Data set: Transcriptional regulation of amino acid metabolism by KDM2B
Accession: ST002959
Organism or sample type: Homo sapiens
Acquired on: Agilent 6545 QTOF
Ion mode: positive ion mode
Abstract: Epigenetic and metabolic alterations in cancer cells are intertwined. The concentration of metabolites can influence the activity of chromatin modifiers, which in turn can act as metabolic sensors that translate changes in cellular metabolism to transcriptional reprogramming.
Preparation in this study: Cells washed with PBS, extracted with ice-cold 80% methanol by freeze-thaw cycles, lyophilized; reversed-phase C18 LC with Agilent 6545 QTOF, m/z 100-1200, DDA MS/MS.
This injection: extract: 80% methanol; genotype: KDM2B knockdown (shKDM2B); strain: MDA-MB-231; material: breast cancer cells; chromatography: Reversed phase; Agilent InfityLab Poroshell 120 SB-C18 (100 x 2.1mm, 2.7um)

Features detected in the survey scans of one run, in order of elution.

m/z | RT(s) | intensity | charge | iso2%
136.0615 | 696 | 2.0e5 | - | -
153.1271 | 696 | 2.0e5 | - | -
1052.5515 | 696 | 2.0e5 | 2 | -
845.9611 | 696 | 1.9e5 | - | -
842.2404 | 696 | 1.7e5 | 1 | -
769.3327 | 697 | 2.2e5 | - | -
163.1326 | 697 | 2.0e5 | - | -
1052.8033 | 697 | 1.8e5 | 2 | -
842.6436 | 697 | 1.6e5 | - | -
127.0387 | 697 | 1.7e5 | - | -
105.0714 | 698 | 5.6e5 | - | -
705.0537 | 698 | 2.1e5 | - | -
846.0670 | 698 | 2.1e5 | - | -
769.1504 | 699 | 1.8e5 | - | -
211.1797 | 699 | 2.3e5 | - | -
504.3192 | 699 | 1.8e5 | - | -
372.2980 | 700 | 2.6e5 | - | -
355.2011 | 700 | 1.6e5 | - | -
380.2957 | 700 | 1.6e5 | 2 | -
217.1427 | 701 | 4.4e5 | - | -
220.1539 | 701 | 2.5e5 | - | -
134.1043 | 702 | 9.7e5 | - | -
203.1272 | 702 | 3.8e5 | - | -
157.1332 | 702 | 2.8e5 | - | -
408.2578 | 703 | 1.9e5 | - | -
153.0908 | 703 | 1.5e5 | - | -
359.3080 | 704 | 5.8e5 | 2 | -
177.0905 | 704 | 2.9e5 | - | -
769.2418 | 704 | 1.7e5 | - | -
232.1899 | 704 | 1.6e5 | - | -
197.1642 | 704 | 5.8e5 | 1 | -
211.0961 | 704 | 3.0e5 | - | -
420.3187 | 704 | 2.9e5 | - | -
136.0213 | 704 | 2.2e5 | - | -
97.1014 | 705 | 2.9e5 | - | -
769.0582 | 705 | 2.0e5 | - | -
374.3143 | 706 | 1.4e6 | 2 | -
179.0633 | 706 | 8.1e5 | - | -
163.1326 | 706 | 2.0e5 | - | -
358.3007 | 707 | 5.1e5 | 2 | -
123.0803 | 707 | 3.1e5 | - | -
599.5482 | 707 | 2.4e5 | 1 | -
131.0102 | 707 | 1.7e5 | - | -
234.1691 | 707 | 1.6e5 | - | -
144.1381 | 708 | 3.3e5 | - | -
294.2266 | 708 | 2.0e5 | - | -
217.0654 | 708 | 1.8e5 | - | -
318.1900 | 708 | 1.8e5 | - | -
266.1952 | 709 | 3.3e5 | - | -
143.1064 | 709 | 3.0e5 | - | -
249.1693 | 709 | 1.6e5 | - | -
749.4771 | 710 | 2.1e5 | 1 | -
375.7438 | 710 | 2.0e5 | - | -
136.0214 | 710 | 2.0e5 | - | -
235.1686 | 711 | 2.4e5 | - | -
352.2826 | 711 | 2.2e5 | 2 | -
130.9874 | 711 | 1.6e5 | - | -
422.2379 | 711 | 1.5e5 | - | -
695.4318 | 712 | 2.2e5 | 1 | -
244.1904 | 713 | 1.0e6 | 1 | -
184.1690 | 713 | 3.5e5 | - | -
229.1430 | 713 | 2.4e5 | - | -
226.1795 | 713 | 2.2e5 | - | -
317.2432 | 713 | 2.1e5 | - | -
252.1563 | 713 | 2.1e5 | - | -
166.1587 | 713 | 1.8e5 | - | -
259.1897 | 713 | 1.6e5 | - | -
304.2111 | 713 | 2.2e5 | - | -
127.1115 | 713 | 1.7e5 | - | -
271.1899 | 714 | 1.6e5 | - | -
201.1480 | 715 | 2.9e5 | - | -
288.2160 | 715 | 2.6e5 | - | -
316.2472 | 715 | 2.6e5 | - | -
218.1745 | 715 | 1.9e5 | - | -
86.0969 | 715 | 1.7e5 | - | -
447.3328 | 715 | 1.6e5 | - | -
379.8211 | 715 | 7.9e5 | 2 | -
589.7768 | 715 | 3.4e5 | 2 | -
387.8369 | 715 | 2.9e5 | 2 | -
215.1636 | 715 | 2.1e5 | - | -
127.0387 | 715 | 1.8e5 | - | -
177.1382 | 715 | 1.6e5 | - | -
260.1849 | 717 | 3.6e5 | - | -
417.3150 | 717 | 1.6e5 | - | -
295.1646 | 718 | 1.4e6 | 1 | 4
331.2033 | 718 | 3.6e5 | - | -
340.2219 | 718 | 3.1e5 | - | -
131.0852 | 718 | 3.0e5 | - | -
522.2527 | 718 | 1.9e5 | 1 | -
416.8129 | 718 | 1.7e5 | - | -
240.1224 | 719 | 2.0e5 | - | -
185.1644 | 719 | 1.8e5 | - | -
231.1485 | 720 | 2.5e5 | - | -
191.1059 | 721 | 4.6e5 | - | -
135.0802 | 722 | 8.8e5 | - | -
107.0493 | 722 | 6.2e5 | - | -
259.2372 | 722 | 4.2e5 | - | -
837.5309 | 722 | 2.2e5 | 1 | -
136.0214 | 722 | 1.9e5 | - | -
419.7696 | 722 | 1.7e5 | - | -
214.1795 | 723 | 1.4e6 | 1 | -
253.1061 | 723 | 9.5e5 | 1 | -
284.1853 | 723 | 3.1e5 | - | -
239.1269 | 724 | 5.2e5 | - | -
162.9885 | 724 | 3.3e5 | - | -
528.1799 | 724 | 1.7e5 | - | -
996.3331 | 724 | 1.7e5 | - | -
409.2807 | 724 | 2.5e5 | - | -
437.3105 | 724 | 1.8e5 | 1 | -
86.0969 | 724 | 1.7e5 | - | -
363.8085 | 724 | 1.5e5 | - | -
191.1535 | 725 | 2.5e5 | - | -
197.1641 | 727 | 1.4e6 | 1 | -
261.1690 | 727 | 1.9e5 | - | -
365.3087 | 727 | 7.3e5 | 2 | -
278.1953 | 727 | 1.8e5 | - | -
211.1326 | 727 | 1.6e5 | - | -
306.1907 | 728 | 4.0e5 | 1 | -
389.3373 | 728 | 2.7e5 | 2 | -
217.1215 | 728 | 2.1e5 | - | -
223.0961 | 729 | 1.1e6 | - | -
268.1532 | 729 | 3.9e5 | - | -
276.1797 | 729 | 3.5e5 | - | -
483.2185 | 729 | 3.4e5 | 1 | -
334.2211 | 729 | 1.8e5 | 1 | -
394.8086 | 729 | 3.9e5 | 2 | -
244.2265 | 729 | 1.7e5 | - | -
86.0605 | 729 | 1.7e5 | - | -
157.1220 | 730 | 5.6e5 | - | -
139.1114 | 730 | 4.5e5 | 1 | -
251.1382 | 730 | 4.5e5 | 1 | -
203.1272 | 730 | 2.4e5 | - | -
716.4559 | 731 | 3.8e5 | 1 | 13
500.1847 | 731 | 1.6e5 | - | -
261.2530 | 732 | 9.0e5 | - | -
182.9846 | 732 | 7.0e5 | 1 | -
198.1849 | 732 | 3.2e5 | - | -
181.1583 | 732 | 1.8e5 | - | -
192.1380 | 733 | 9.0e5 | 1 | -
236.2215 | 733 | 7.5e5 | 1 | -
243.1586 | 733 | 5.0e5 | - | -
208.1900 | 733 | 3.0e5 | - | -
288.2160 | 734 | 6.6e5 | 1 | -
257.1741 | 734 | 6.2e5 | - | -
181.0378 | 734 | 5.7e5 | - | -
134.9961 | 734 | 3.3e5 | - | -
260.1849 | 734 | 3.2e5 | - | -
274.2008 | 734 | 2.9e5 | - | -
183.1486 | 734 | 4.7e5 | 1 | -
86.0969 | 734 | 1.8e5 | - | -
151.1115 | 735 | 2.3e5 | - | -
384.2947 | 735 | 2.3e5 | 1 | -
409.3847 | 735 | 1.9e5 | - | -
86.0605 | 735 | 1.8e5 | - | -
229.1431 | 735 | 1.6e5 | - | -
186.2210 | 736 | 2.7e5 | - | -
181.0491 | 736 | 1.2e6 | - | -
163.0388 | 736 | 1.0e6 | - | -
125.9860 | 736 | 3.9e5 | - | -
356.2782 | 736 | 2.1e5 | - | -
203.1060 | 738 | 2.0e5 | - | -
233.1164 | 738 | 1.2e6 | - | -
296.1846 | 738 | 8.6e5 | 1 | -
143.0853 | 738 | 2.1e5 | - | -
368.7753 | 739 | 3.3e5 | 2 | -
185.1644 | 739 | 2.0e5 | - | -
408.3323 | 739 | 1.8e5 | 2 | -
234.1696 | 740 | 1.0e6 | - | -
245.1741 | 740 | 9.0e5 | - | -
217.1428 | 740 | 4.7e5 | - | -
231.1583 | 740 | 4.3e5 | - | -
123.0803 | 740 | 2.7e5 | - | -
354.1905 | 740 | 2.3e5 | 1 | -
202.2160 | 741 | 7.2e5 | 1 | -
326.1592 | 741 | 5.4e5 | 1 | -
290.1951 | 741 | 2.4e5 | - | -
163.1114 | 741 | 2.1e5 | - | -
275.2320 | 741 | 2.0e5 | - | -
271.2374 | 741 | 1.9e5 | - | -
169.1220 | 742 | 6.5e5 | - | -
533.3239 | 742 | 3.8e5 | 1 | -
213.1957 | 743 | 1.3e6 | - | -
420.1288 | 743 | 3.3e5 | 1 | -
233.1163 | 745 | 1.0e6 | - | -
257.2219 | 745 | 4.2e5 | - | -
127.1115 | 745 | 2.0e5 | - | -
136.0616 | 745 | 1.9e5 | - | -
205.1216 | 745 | 1.7e5 | - | -
262.2370 | 745 | 6.8e5 | 1 | -
197.1641 | 746 | 1.3e6 | 1 | -
475.2069 | 746 | 1.2e6 | 1 | 5
492.2335 | 746 | 6.0e5 | 1 | -
520.2650 | 746 | 5.4e5 | 1 | 7
273.0750 | 746 | 2.3e5 | - | -
323.0567 | 746 | 1.8e5 | - | -
135.0802 | 747 | 2.7e5 | - | -
304.2110 | 747 | 1.8e5 | - | -
260.2215 | 748 | 4.3e5 | - | -
249.1477 | 748 | 3.9e5 | 1 | -
229.1792 | 748 | 3.7e5 | - | -
